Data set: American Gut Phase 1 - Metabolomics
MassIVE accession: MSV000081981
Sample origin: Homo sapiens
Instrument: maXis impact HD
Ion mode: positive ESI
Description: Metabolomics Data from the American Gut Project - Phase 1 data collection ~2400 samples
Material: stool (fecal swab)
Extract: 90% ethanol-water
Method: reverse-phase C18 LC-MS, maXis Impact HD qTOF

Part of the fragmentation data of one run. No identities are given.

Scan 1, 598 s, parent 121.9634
strong (>30%): 121.966 122.096
medium (5-30%): 120.982 122.069

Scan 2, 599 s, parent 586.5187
strong (>30%): 124.092 566.560 586.523
medium (5-30%): 168.041 299.314 329.194 349.255 381.295 389.312 426.355 451.111 489.080 515.327 543.332 583.434 583.902 584.401 584.550

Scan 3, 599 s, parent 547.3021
strong (>30%): 479.323 480.325
medium (5-30%): 92.970 98.932 110.069 134.084 165.091 264.264 282.276 311.145 328.855 356.682 523.834 544.388 545.315 545.380 545.500 547.307

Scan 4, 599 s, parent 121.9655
strong (>30%): 121.964
medium (5-30%): 82.067

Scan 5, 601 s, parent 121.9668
strong (>30%): 121.965
medium (5-30%): 121.075 121.840 122.069 122.096

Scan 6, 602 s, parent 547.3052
strong (>30%): 479.322
medium (5-30%): 147.095 168.033 170.033 320.066 479.232 480.326 529.524 545.311 545.368 547.309
weak (<5%): 138.127 212.104 222.021 395.790 396.942 499.492 508.995

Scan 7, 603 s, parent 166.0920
strong (>30%): 124.085
medium (5-30%): 83.061 109.062 123.078 125.083 148.084
weak (<5%): 84.043 85.039 108.001 149.075

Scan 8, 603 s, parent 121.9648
strong (>30%): 81.056 82.061 121.963

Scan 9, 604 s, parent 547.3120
strong (>30%): 479.326 480.325 547.306
medium (5-30%): 116.069 124.936 168.031 234.016 311.132 361.285 408.249 410.757 434.932 479.265 481.325 544.492 545.364 545.519 545.544

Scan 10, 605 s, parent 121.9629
strong (>30%): 121.965
medium (5-30%): 93.070

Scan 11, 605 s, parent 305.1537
strong (>30%): 305.158
medium (5-30%): 91.053 168.104 212.238 258.006 303.131
weak (<5%): 113.059 147.013 151.009 168.149 169.028 170.031 190.020 213.244 237.000 260.905 262.116 287.115

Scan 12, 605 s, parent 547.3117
strong (>30%): 479.321
medium (5-30%): 101.071 114.070 173.039 195.965 257.110 332.953 342.999 352.804 479.017 479.253 480.319 544.379 544.436 545.364 545.407 545.507 547.316

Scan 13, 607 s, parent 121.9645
strong (>30%): 121.966
weak (<5%): 98.951

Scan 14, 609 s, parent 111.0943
strong (>30%): 111.091
medium (5-30%): 100.952

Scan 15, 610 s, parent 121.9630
strong (>30%): 121.965
medium (5-30%): 122.073 122.096
weak (<5%): 121.063 121.905 122.118

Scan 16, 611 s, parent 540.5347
strong (>30%): 479.323 522.529 540.537
medium (5-30%): 147.014 238.906 256.261 281.293 282.274 284.295 355.736 402.997 406.955 494.219 501.226 523.527 537.272 537.523 537.764

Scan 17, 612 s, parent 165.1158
strong (>30%): 124.086 148.087 165.113
medium (5-30%): 83.060 84.079 114.051 122.099 123.088 141.063
weak (<5%): 82.062

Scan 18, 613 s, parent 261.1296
strong (>30%): 261.128
medium (5-30%): 90.976 191.897
weak (<5%): 107.082 157.106 222.109

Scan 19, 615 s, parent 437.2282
strong (>30%): 98.983
weak (<5%): 267.178

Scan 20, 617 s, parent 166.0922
strong (>30%): 124.086
medium (5-30%): 148.067 148.084 149.070
weak (<5%): 83.058 123.092 125.083 137.102

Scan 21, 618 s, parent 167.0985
strong (>30%): 124.086
medium (5-30%): 125.074 167.096
weak (<5%): 148.083

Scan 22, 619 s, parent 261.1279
strong (>30%): 261.128
medium (5-30%): 90.978 155.095 175.060 202.119 242.874 243.884

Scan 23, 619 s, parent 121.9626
strong (>30%): 121.965
medium (5-30%): 95.061

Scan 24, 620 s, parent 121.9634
strong (>30%): 121.964
medium (5-30%): 79.053 110.882

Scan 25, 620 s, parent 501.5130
strong (>30%): 501.519
medium (5-30%): 117.093 148.009 226.949 233.025 243.001 266.266 319.303 345.302 368.994 399.233 404.411 433.001 457.291 458.326 495.813 498.227 499.361

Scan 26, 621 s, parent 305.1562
strong (>30%): 305.157
medium (5-30%): 155.976 168.037 190.020 212.235 213.246 303.141
weak (<5%): 87.972 91.052 104.007 105.006 137.114 151.005 152.922 234.934 258.005 302.881 303.301

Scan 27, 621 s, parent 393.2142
strong (>30%): 393.209
medium (5-30%): 90.976 226.950 240.148
weak (<5%): 168.038 227.202 331.176 359.199 377.343

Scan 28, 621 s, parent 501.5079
strong (>30%): 501.513
medium (5-30%): 101.070 133.087 162.997 190.904 217.275 226.944 304.240 317.310 319.287 335.146 341.044 345.331 437.196 457.280 457.329 499.270 499.369

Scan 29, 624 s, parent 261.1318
strong (>30%): 261.131
medium (5-30%): 158.959 175.086 204.149 227.109
weak (<5%): 151.097 191.900 202.061 203.040 204.073 244.135 244.172 245.175

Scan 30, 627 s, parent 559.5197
strong (>30%): 559.520
medium (5-30%): 226.954
weak (<5%): 87.045 90.979 124.085 126.060 155.970 172.980 183.050 203.124 206.119 262.082 268.817 515.327 556.285 556.506 557.400 557.454

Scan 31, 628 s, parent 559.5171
strong (>30%): 559.518
weak (<5%): 135.088 145.090 158.963 165.087 168.035 216.928 352.814 409.228 455.486 458.274 472.391 542.523 551.769 557.171 557.382 557.399 557.531

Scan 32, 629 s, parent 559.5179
strong (>30%): 559.518
weak (<5%): 124.084 125.085 126.070 289.146 348.932 364.892 460.555 473.254 515.318 519.250 519.763 550.324 556.349 556.432 556.680 557.126 557.544

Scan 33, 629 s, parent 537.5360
strong (>30%): 282.278 537.539
medium (5-30%): 217.124 233.021 261.132 275.058 281.298 282.214 283.181 283.279 296.959 299.310 300.304 479.322 534.001 534.802 535.516
weak (<5%): 217.193

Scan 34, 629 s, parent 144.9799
strong (>30%): 121.965 144.982
medium (5-30%): 131.960

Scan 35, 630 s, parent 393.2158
strong (>30%): 87.978 158.971 191.015 223.061 226.949 227.200 240.992 257.997 287.167 333.190 349.204 373.179 391.209
medium (5-30%): 189.050 268.961 271.051 302.128
